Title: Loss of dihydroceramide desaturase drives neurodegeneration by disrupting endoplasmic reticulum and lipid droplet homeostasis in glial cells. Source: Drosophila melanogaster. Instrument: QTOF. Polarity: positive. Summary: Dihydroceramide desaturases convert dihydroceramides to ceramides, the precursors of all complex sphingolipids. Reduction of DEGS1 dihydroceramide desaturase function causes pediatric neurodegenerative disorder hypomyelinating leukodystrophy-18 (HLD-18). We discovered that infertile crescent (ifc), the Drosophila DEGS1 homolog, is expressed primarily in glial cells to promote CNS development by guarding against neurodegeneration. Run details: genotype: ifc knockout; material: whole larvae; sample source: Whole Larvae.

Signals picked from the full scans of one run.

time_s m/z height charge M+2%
265 413.348 2.5e3 1 -
265 148.061 1.6e3 - -
266 330.337 1.5e3 1 -
266 368.261 1.3e3 - -
269 439.213 2.2e3 - -
270 569.302 5.8e3 1 14
270 591.284 2.9e3 1 -
271 500.274 1.3e3 - -
272 394.307 6.7e3 1 -
274 284.331 5.5e3 1 -
274 392.280 1.7e3 - -
274 371.101 1.7e3 - -
275 326.378 5.1e3 1 -
275 427.068 1.7e3 - -
275 149.046 1.2e3 - -
276 389.112 4.6e3 1 28
276 297.083 2.9e3 - -
276 411.094 2.6e3 1 26
276 223.064 3.2e3 1 -
277 599.319 5.1e3 1 -
277 284.295 1.6e3 - -
277 207.032 1.3e3 - -
277 621.300 2.9e3 1 -
277 455.384 2.1e3 1 -
279 339.290 1.3e3 - -
279 508.340 2.5e3 1 -
279 395.270 2.2e3 1 -
281 524.298 6.9e3 1 5
283 453.229 2.3e3 - -
284 239.967 2.4e3 - -
285 372.347 1.8e3 1 -
286 300.290 1.6e3 - -
286 424.343 6.8e3 1 -
287 590.348 5.0e3 1 13
287 258.998 1.5e3 - -
288 576.331 3.8e3 1 -
288 506.254 3.6e3 1 -
288 489.227 5.7e3 1 7
289 412.866 2.1e3 - -
290 610.808 1.6e3 - -
290 85.028 2.1e3 - -
291 395.275 3.1e3 1 -
291 595.317 1.5e3 1 -
292 390.321 1.8e3 - -
292 341.269 4.9e3 1 -
294 494.297 1.4e3 1 -
295 439.365 1.6e3 - -
299 432.273 2.6e3 1 -
299 461.304 1.3e3 1 -
300 410.290 3.9e3 1 -
300 448.248 1.4e3 - -
302 420.323 4.7e3 1 -
302 332.964 2.8e3 1 -
302 296.294 2.6e3 1 -
302 357.348 1.8e3 - -
303 372.348 6.2e3 - -
303 395.257 1.4e3 - -
305 373.351 2.0e3 - -
306 272.259 1.8e3 - -
307 313.274 1.8e3 1 -
308 136.063 1.8e3 - -
309 396.897 4.8e3 - -
310 342.336 2.7e3 1 -
310 266.244 2.8e3 - -
311 112.087 1.3e3 - -
312 792.783 1.4e3 - -
313 519.325 1.3e3 - -
314 518.322 4.4e3 - -
314 408.322 2.2e3 1 -
315 328.321 6.0e3 - -
316 184.074 1.8e3 - -
316 594.840 3.1e3 - -
317 329.324 1.4e3 - -
317 544.337 1.3e3 - -
319 367.285 2.0e3 - -
320 445.372 2.0e3 - -
325 439.389 2.3e3 - -
325 343.147 1.4e3 - -
329 314.272 2.2e3 1 -
329 520.348 1.4e3 - -
330 398.365 3.0e3 - -
330 492.247 1.6e3 1 -
331 313.274 4.0e3 - -
331 630.256 1.9e3 1 -
331 498.257 1.5e3 - -
331 652.237 4.7e3 1 12
331 436.282 1.9e3 1 -
331 850.181 1.9e3 1 -
331 828.199 1.6e3 - -
331 907.578 1.4e3 1 -
332 414.358 4.9e3 1 11
332 674.217 2.3e3 1 -
332 696.199 1.3e3 1 -
332 399.393 1.4e3 - -
334 368.352 2.6e3 - -
335 339.290 3.4e3 - -
335 340.295 1.4e3 - -
335 369.353 1.2e3 - -
336 439.389 2.6e3 1 -
337 502.292 2.0e3 1 -
338 298.274 1.4e3 - -
341 544.337 2.6e3 1 -
343 360.363 3.7e3 1 -
343 123.090 1.7e3 - -
343 58.065 1.2e3 - -
346 346.331 2.4e3 - -
347 266.928 1.6e3 - -
353 546.365 2.3e3 1 -
354 414.358 5.6e3 - -
355 415.362 1.9e3 - -
355 57.070 1.5e3 - -
356 84.045 1.6e3 - -
356 408.272 6.1e3 - -
357 424.246 2.4e3 - -
357 487.411 1.3e3 - -
358 678.253 2.5e3 - -
358 397.379 2.2e3 - -
358 409.275 1.7e3 1 -
358 125.986 1.2e3 - -
358 441.190 1.4e3 - -
358 876.197 1.3e3 - -
359 113.081 1.4e3 - -
359 700.233 1.6e3 - -
360 339.290 1.7e3 - -
362 614.391 2.7e3 1 -
362 625.396 1.8e3 1 -
362 589.419 1.5e3 - -
363 337.201 6.7e3 1 -
363 512.415 1.4e3 - -
363 611.355 1.3e3 - -
363 149.096 3.0e3 - -
363 528.314 1.3e3 - -
364 133.101 4.4e3 - -
364 171.102 3.0e3 - -
364 91.054 1.8e3 - -
364 189.112 6.0e3 1 -
370 468.389 1.6e3 - -
374 453.229 2.2e3 1 -
376 424.363 1.4e3 - -
378 583.323 1.5e3 - -
381 116.072 1.6e3 - -
381 526.315 1.6e3 1 -
381 113.081 1.2e3 - -
382 510.356 1.3e3 - -
382 440.375 1.3e3 - -
383 504.353 2.6e3 - -
384 380.337 1.6e3 - -
389 412.306 8.4e3 1 -
389 434.288 4.9e3 1 -
389 450.261 1.8e3 - -
390 336.316 1.4e3 1 -
395 590.337 2.7e3 1 -
397 597.333 2.3e3 1 -
397 616.822 2.1e3 - -
398 116.072 1.6e3 - -
398 275.260 1.5e3 - -
399 113.081 1.4e3 - -
400 548.301 1.8e3 1 -
401 632.394 2.7e3 1 -
401 618.379 2.6e3 - -
401 531.274 1.6e3 - -
406 445.120 1.4e3 - -
406 465.130 1.4e3 1 -
407 464.132 2.8e3 - -
407 297.083 2.0e3 - -
407 281.052 1.3e3 - -
407 463.131 5.2e3 - -
407 480.157 2.8e3 1 29
407 428.374 1.8e3 - -
407 371.102 1.6e3 - -
408 485.112 2.2e3 1 33
408 223.064 1.8e3 - -
408 501.087 1.4e3 1 45
408 93.038 1.4e3 - -
408 116.073 1.2e3 - -
411 632.790 1.4e3 - -
413 369.384 1.9e3 - -
418 623.349 1.8e3 1 -
419 376.284 1.2e3 - -
419 274.156 1.5e3 - -
419 58.065 1.2e3 - -
422 453.229 2.6e3 - -
424 113.079 1.5e3 - -
429 266.244 3.2e3 - -
430 252.229 1.3e3 - -
431 439.213 2.1e3 - -
433 359.273 4.0e3 1 -
433 527.292 3.5e3 1 18
433 576.440 1.6e3 1 -
433 400.379 3.4e3 1 -
434 590.456 3.8e3 1 -
436 227.206 1.6e3 - -
436 225.209 3.7e3 - -
436 113.081 1.2e3 - -
437 88.087 2.5e3 - -
437 602.433 1.7e3 1 -
438 408.294 1.5e3 1 -
438 482.405 1.3e3 1 -
440 85.910 2.0e3 - -
440 385.379 1.6e3 - -
